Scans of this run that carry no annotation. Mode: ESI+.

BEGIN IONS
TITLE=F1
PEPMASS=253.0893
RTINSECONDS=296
59.0635 43
88.9386 4
114.9521 3
116.9682 81
116.9910 1
134.9766 5
152.9895 3
195.0365 100
253.0865 6
END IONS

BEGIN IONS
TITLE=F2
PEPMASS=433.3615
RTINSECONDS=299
57.0737 8
71.0866 14
116.9703 45
117.9698 18
149.0205 30
195.0327 100
197.0429 31
238.0877 34
238.9979 17
239.0884 60
289.1770 19
END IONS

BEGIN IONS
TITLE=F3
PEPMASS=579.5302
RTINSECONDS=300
71.0843 3
195.0333 3
253.2516 3
279.2382 1
385.2218 2
429.3736 3
561.4764 5
562.4930 30
579.5361 100
END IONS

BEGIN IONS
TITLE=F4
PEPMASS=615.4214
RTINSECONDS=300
195.0372 12
615.4219 100
END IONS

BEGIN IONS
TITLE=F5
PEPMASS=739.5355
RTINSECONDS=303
184.0751 5
556.4720 10
556.4877 2
680.4556 20
698.5362 4
739.5301 100
END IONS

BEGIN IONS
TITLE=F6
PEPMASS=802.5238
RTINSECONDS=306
184.0729 36
185.0746 1
277.1771 1
444.2202 3
444.2434 1
503.2905 4
590.4429 3
608.4625 26
638.4531 3
697.5273 10
697.5626 2
705.5178 1
783.1938 1
784.5811 69
784.6453 1
799.6105 1
802.5211 100
END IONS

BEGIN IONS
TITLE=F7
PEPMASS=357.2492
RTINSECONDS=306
104.1074 7
118.9239 22
162.9454 70
236.2393 73
264.2731 22
348.2410 44
348.2517 10
357.2484 100
END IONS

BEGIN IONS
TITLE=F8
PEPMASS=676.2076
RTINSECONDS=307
86.0989 2
98.9845 1
124.9998 5
166.0641 2
184.0733 100
185.0747 7
616.1821 7
657.5416 3
658.5353 2
673.4020 2
674.3852 2
END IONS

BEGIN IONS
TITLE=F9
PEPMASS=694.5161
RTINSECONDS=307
104.1059 1
121.0989 1
252.2349 2
253.2542 1
280.2662 3
346.0132 1
448.7904 2
474.4714 11
492.4764 13
492.5100 1
492.5259 1
579.5357 27
624.4100 3
628.3942 2
654.4105 4
654.4476 2
664.9818 11
692.3148 5
694.5172 100
END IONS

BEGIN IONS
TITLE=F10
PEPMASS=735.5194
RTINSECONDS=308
184.0727 23
184.0833 4
356.9762 10
416.2031 11
514.4617 13
552.4688 9
552.5318 3
638.4476 31
675.9742 7
676.4684 34
677.5399 34
697.5258 42
697.5448 15
705.5085 41
735.5126 100
END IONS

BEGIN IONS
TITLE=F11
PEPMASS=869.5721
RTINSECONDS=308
184.0725 31
444.2290 1
657.5289 2
675.2152 1
675.5428 100
697.5146 3
809.4118 2
869.5691 25
END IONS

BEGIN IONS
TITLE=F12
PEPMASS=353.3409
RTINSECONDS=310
69.0743 41
116.9666 3
127.0898 2
146.8733 10
147.1159 2
148.8890 23
148.9076 4
195.0348 17
199.1546 2
210.1261 4
232.9827 100
233.9860 3
250.9951 11
269.0127 3
269.1805 2
285.2792 7
293.0035 76
293.0374 5
293.0650 6
294.0110 3
311.0335 2
353.3424 78
END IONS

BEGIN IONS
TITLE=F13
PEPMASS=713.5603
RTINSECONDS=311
86.0993 1
162.9554 3
165.0935 1
184.0734 40
444.2198 5
475.2613 2
503.2911 5
508.4334 1
512.5114 1
530.4332 4
654.4269 24
678.4955 1
695.5414 1
696.3017 2
696.4955 1
711.2083 1
711.2489 3
713.5547 100
END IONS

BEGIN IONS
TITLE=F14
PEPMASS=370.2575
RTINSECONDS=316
104.1080 3
118.9207 6
162.9467 29
262.2557 26
361.2609 15
370.2592 100
END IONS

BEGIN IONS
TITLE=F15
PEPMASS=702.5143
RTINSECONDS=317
86.0984 1
124.9999 3
184.0733 100
185.0760 18
684.5522 3
700.3358 3
END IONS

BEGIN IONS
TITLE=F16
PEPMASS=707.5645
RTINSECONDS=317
184.0756 3
185.0772 1
186.0802 1
494.4938 4
500.4827 4
518.4946 2
524.5029 14
648.4909 24
705.3050 2
707.5674 100
END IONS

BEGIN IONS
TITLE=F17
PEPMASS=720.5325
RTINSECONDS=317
86.0951 1
184.0731 1
185.0719 1
262.2566 2
280.2609 3
432.2522 1
461.7906 4
500.4811 9
518.4993 15
648.4824 1
650.4291 5
680.4365 6
690.9962 5
691.0329 2
718.2374 2
720.5359 100
END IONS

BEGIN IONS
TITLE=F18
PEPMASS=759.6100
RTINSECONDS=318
184.0729 32
195.0386 1
700.4869 2
701.5577 100
759.6051 4
END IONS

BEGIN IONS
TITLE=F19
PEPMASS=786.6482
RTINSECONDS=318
71.0746 1
86.0975 3
86.1113 1
184.0731 15
185.0719 1
198.0919 4
350.1756 2
667.4420 1
715.5707 4
728.5203 12
728.5809 1
768.5449 5
768.5701 2
768.5832 1
786.6443 100
END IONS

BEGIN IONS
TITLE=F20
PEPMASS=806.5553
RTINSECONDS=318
184.0732 35
354.1370 1
541.4556 1
550.3597 3
564.3577 1
569.3165 1
606.4080 2
650.4356 1
659.3811 1
660.4583 4
661.4681 55
662.4808 2
665.4694 1
676.4511 1
690.4669 1
693.4543 4
706.4668 3
724.5399 2
748.5438 2
760.5527 3
803.9857 2
806.5562 100
END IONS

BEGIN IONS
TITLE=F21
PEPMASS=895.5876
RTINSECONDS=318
184.0730 16
699.3270 1
701.5587 100
895.5864 19
END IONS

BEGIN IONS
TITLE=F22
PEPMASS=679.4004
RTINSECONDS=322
59.0642 9
184.0726 10
185.0744 2
186.0826 1
621.3395 8
679.3962 100
END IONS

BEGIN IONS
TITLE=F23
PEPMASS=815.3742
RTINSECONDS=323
116.9668 6
134.9787 1
195.0356 67
232.9830 1
324.9086 2
389.1850 1
427.0125 17
445.0260 2
560.9948 1
603.0260 26
609.2761 5
621.0435 30
621.3444 14
621.3807 1
797.0557 16
797.4677 2
802.5267 1
812.4938 1
815.3729 100
END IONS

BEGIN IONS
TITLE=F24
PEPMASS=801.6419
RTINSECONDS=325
146.9808 6
184.0720 47
617.4650 20
618.4583 92
741.4553 12
741.4985 4
742.4521 98
743.5455 10
783.6322 7
799.0448 4
801.6476 100
END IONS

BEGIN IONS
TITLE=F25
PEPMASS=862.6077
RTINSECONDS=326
184.0738 19
520.4988 1
520.5135 2
602.5280 2
802.5056 2
804.5549 100
844.6074 5
862.6080 20
END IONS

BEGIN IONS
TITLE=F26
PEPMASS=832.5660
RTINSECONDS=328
166.0644 1
184.0729 32
222.0870 2
534.3237 2
550.3528 1
563.3533 3
645.4168 2
645.4363 4
647.4567 12
674.4429 6
679.4545 1
687.4777 5
687.4918 8
687.5273 1
728.5203 2
772.4996 2
773.5165 2
773.5577 1
774.5649 36
786.5549 3
786.5674 3
832.5757 100
END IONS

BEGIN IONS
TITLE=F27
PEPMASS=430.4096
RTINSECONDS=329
149.0961 10
163.1120 18
164.1155 10
165.0913 100
166.0942 51
175.1112 7
176.1148 5
177.0921 10
178.0942 6
184.0731 6
191.1071 13
192.1097 7
205.1227 13
206.1255 10
219.1362 8
220.1410 7
276.2047 5
290.2177 4
304.2372 4
374.3108 5
402.3467 10
412.3676 10
END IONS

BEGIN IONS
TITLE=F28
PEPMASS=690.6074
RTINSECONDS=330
86.0975 1
125.0001 3
184.0734 100
185.0761 18
672.5524 3
688.3743 2
END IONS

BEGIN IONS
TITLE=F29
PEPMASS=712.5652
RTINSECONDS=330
146.9832 2
184.0726 9
185.0794 2
489.4865 2
528.4766 9
529.4774 51
651.3899 3
652.4641 11
653.4703 100
710.2693 3
710.3135 4
END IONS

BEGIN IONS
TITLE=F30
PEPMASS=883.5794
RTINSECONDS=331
184.0724 19
184.0894 4
689.5597 100
752.5455 4
776.5112 5
786.5319 13
787.0610 3
823.4755 4
853.5295 2
883.5772 25
END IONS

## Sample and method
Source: Homo sapiens
Material: plasma
Method: QTOF positive mode
Project: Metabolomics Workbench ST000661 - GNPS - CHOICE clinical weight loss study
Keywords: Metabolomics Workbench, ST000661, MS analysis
